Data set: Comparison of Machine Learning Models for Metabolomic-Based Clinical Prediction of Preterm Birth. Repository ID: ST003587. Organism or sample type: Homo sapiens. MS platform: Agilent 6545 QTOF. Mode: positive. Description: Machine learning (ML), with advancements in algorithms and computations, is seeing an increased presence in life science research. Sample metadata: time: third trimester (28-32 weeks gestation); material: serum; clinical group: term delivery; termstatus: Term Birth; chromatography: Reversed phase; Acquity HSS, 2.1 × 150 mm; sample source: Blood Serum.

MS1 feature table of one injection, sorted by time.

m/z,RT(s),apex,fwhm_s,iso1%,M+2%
193.046,214,7.0e2,4,-,-
261.143,215,4.8e3,3,-,-
131.036,215,2.9e3,4,-,-
261.064,215,2.0e3,4,-,-
96.520,215,1.4e3,4,-,-
56.049,215,7.8e2,4,-,-
297.179,215,7.4e2,9,-,-
591.297,215,7.1e2,4,-,-
299.078,215,7.0e2,2,-,-
240.159,215,6.9e2,4,-,-
209.078,215,4.0e3,5,-,-
113.059,215,3.2e3,4,8,-
126.091,215,2.2e3,3,-,-
103.590,215,1.4e3,3,-,-
151.032,215,4.9e3,3,8,-
148.112,215,3.4e3,4,12,-
165.138,215,2.5e3,3,11,-
270.123,215,1.1e3,2,-,-
298.125,215,1.1e3,4,-,-
267.081,215,8.0e2,3,-,-
410.227,216,4.0e3,6,19,-
200.127,216,1.4e3,4,-,-
345.150,216,9.5e2,6,-,-
401.214,216,1.1e3,3,-,-
728.381,216,8.0e2,6,-,-
222.080,216,7.5e2,6,-,-
132.102,216,2.6e3,4,-,-
446.225,216,1.0e3,4,-,-
419.231,216,9.1e2,8,-,-
263.079,216,8.2e2,6,-,-
199.057,217,5.5e3,3,7,-
158.117,217,4.2e3,3,9,-
154.084,217,3.8e3,3,-,-
275.136,217,2.4e3,8,22,-
544.283,217,1.2e3,6,-,-
211.057,217,9.0e2,4,-,-
259.078,217,7.6e2,4,-,-
182.082,217,2.6e3,3,-,-
101.950,217,1.1e3,62,-,-
459.256,217,9.2e2,5,-,-
208.094,217,8.8e2,8,-,-
369.189,217,8.3e2,3,-,-
239.088,217,2.1e3,4,-,-
180.099,217,1.8e3,6,-,-
515.281,217,1.5e3,3,32,-
168.099,217,1.4e3,4,-,-
374.203,217,1.3e3,3,-,-
166.084,218,3.4e3,4,8,-
303.140,218,2.2e3,4,16,-
194.079,218,1.5e3,3,-,-
316.211,218,7.8e2,2,-,-
189.123,218,1.9e3,3,-,-
653.361,218,1.2e3,2,-,-
437.224,219,1.2e3,3,-,-
185.104,219,9.1e2,5,-,-
122.546,220,1.8e3,5,-,-
124.006,220,1.6e3,4,-,-
97.537,220,1.4e3,4,-,-
106.041,220,1.3e3,4,-,-
133.065,220,4.9e3,3,-,-
413.214,220,3.4e3,7,18,-
171.099,220,2.6e3,4,-,-
189.607,220,2.4e3,2,23,-
76.523,220,2.2e3,4,-,-
125.535,220,1.9e3,4,-,-
424.210,220,1.6e3,2,-,-
214.015,220,1.3e3,3,-,-
290.090,220,1.3e3,4,-,-
246.148,220,1.0e3,2,-,-
239.070,220,1.0e3,4,-,-
152.038,220,9.1e2,3,-,-
179.088,220,9.0e2,3,-,-
90.976,220,8.5e2,8,-,-
266.030,220,8.4e2,3,-,-
77.038,220,7.8e2,3,-,-
133.566,220,7.5e2,2,-,-
282.100,220,7.5e2,3,-,-
153.578,220,4.2e3,3,-,-
311.126,220,4.0e3,3,17,-
96.080,220,3.2e3,4,-,-
204.061,220,8.7e2,4,-,-
118.050,220,7.2e2,3,-,-
107.967,220,7.0e2,8,-,-
117.549,221,4.0e3,4,-,-
208.133,221,7.7e2,5,-,-
234.109,221,2.9e3,4,12,-
155.154,221,8.9e2,6,-,-
531.313,222,3.3e3,2,28,-
158.096,222,1.8e3,5,-,-
172.097,222,8.5e2,4,-,-
147.063,222,6.9e2,3,-,-
344.156,222,1.6e3,3,-,-
184.097,222,1.1e3,4,-,-
321.141,222,6.7e2,12,-,-
283.174,223,1.3e3,3,-,-
161.064,223,1.2e3,4,-,-
213.110,223,5.2e3,5,9,-
238.104,223,1.7e3,4,-,-
300.201,223,1.6e3,4,-,-
209.135,223,1.0e3,2,-,-
259.114,223,1.8e3,4,16,-
255.086,223,1.0e3,7,-,-
167.078,223,8.5e2,2,-,-
521.295,223,8.3e2,4,-,-
225.042,224,2.3e3,3,-,-
335.157,224,2.0e3,4,21,-
81.017,224,1.8e3,3,-,-
110.536,224,7.3e2,4,-,-
127.041,224,7.2e2,3,-,-
131.049,224,1.2e3,3,-,-
136.046,224,9.2e2,4,-,-
102.032,224,9.1e2,3,-,-
130.030,224,8.2e2,3,-,-
177.051,224,8.2e2,12,-,-
249.070,224,2.5e3,6,-,-
163.072,224,1.5e3,5,-,-
225.073,225,3.7e3,15,-,-
169.086,225,3.3e3,3,10,-
187.096,225,1.8e3,7,-,-
151.076,225,1.6e3,5,-,-
243.053,225,1.0e3,6,-,-
273.129,225,9.8e2,4,-,-
207.062,225,1.8e3,6,-,-
291.131,225,1.4e3,4,-,-
133.538,225,1.4e3,7,-,-
205.106,225,1.3e3,3,-,-
333.177,225,7.7e2,7,-,-
122.030,225,6.7e2,5,-,-
252.133,225,9.0e2,4,-,-
142.544,225,8.1e2,3,-,-
445.241,226,9.9e2,5,-,-
352.221,226,2.0e3,3,19,-
159.112,226,1.6e3,3,-,-
264.122,226,8.9e2,4,-,-
154.086,226,8.6e2,4,-,-
330.177,226,5.2e3,3,21,-
129.101,226,1.3e3,4,-,-
140.107,226,8.3e2,4,-,-
239.139,227,2.5e3,4,15,-
659.446,227,7.4e2,5,49,-
446.225,227,1.8e3,16,23,-
226.111,227,1.6e3,11,-,-
211.143,227,9.4e2,4,-,-
764.429,227,8.4e2,4,46,-
195.099,227,3.4e3,4,12,-
343.030,227,1.4e3,3,-,-
155.106,227,1.4e3,3,-,-
318.177,227,1.0e3,4,-,-
499.251,227,9.5e2,6,-,-
492.266,227,7.0e2,18,-,-
190.083,228,2.4e3,4,-,-
144.101,228,2.4e3,4,-,-
125.107,228,1.5e3,4,-,-
159.049,228,8.8e2,8,-,-
171.112,228,3.2e3,4,11,-
617.313,228,2.7e3,7,27,-
388.183,228,1.5e3,6,-,-
418.227,228,1.4e3,7,-,-
556.308,229,3.7e3,7,-,-
432.209,229,2.2e3,3,21,-
193.083,229,2.0e3,7,-,-
520.261,229,1.1e3,6,34,-
283.114,229,9.0e2,7,-,-
464.235,229,7.9e2,4,52,-
113.025,229,7.4e2,9,-,-
448.240,229,5.3e3,9,21,-
165.091,229,1.6e3,3,-,-
293.098,229,1.3e3,6,-,-
344.157,229,1.2e3,4,26,-
410.226,229,1.0e3,3,-,-
315.147,229,9.9e2,3,56,-
459.256,229,8.1e2,8,-,-
178.083,229,2.7e3,4,-,-
229.104,230,5.3e3,3,10,-
102.091,230,4.6e3,4,-,-
271.114,230,3.2e3,5,-,-
295.128,230,1.7e3,3,17,-
197.078,230,3.7e3,6,-,-
197.128,230,1.6e3,4,-,-
267.120,230,1.3e3,6,-,-
160.169,230,6.9e2,4,-,-
248.128,230,8.1e2,3,-,-
461.273,231,9.0e2,16,-,-
188.070,231,5.5e3,3,13,-
243.083,231,2.7e3,6,-,-
245.135,231,1.8e3,3,-,-
361.172,231,1.3e3,3,-,-
575.302,231,1.1e3,7,-,-
146.059,231,9.9e2,5,-,-
294.132,231,1.1e3,5,-,-
505.300,232,5.5e3,11,-,-
307.128,232,4.4e3,6,18,-
529.292,232,4.4e3,10,-,-
484.259,232,2.1e3,11,-,-
272.127,232,1.0e3,9,-,-
81.520,232,8.6e2,18,-,-
215.088,232,2.5e3,3,-,-
185.115,232,1.4e3,3,-,-
408.247,232,1.1e3,14,-,-
285.129,232,1.0e3,6,-,-
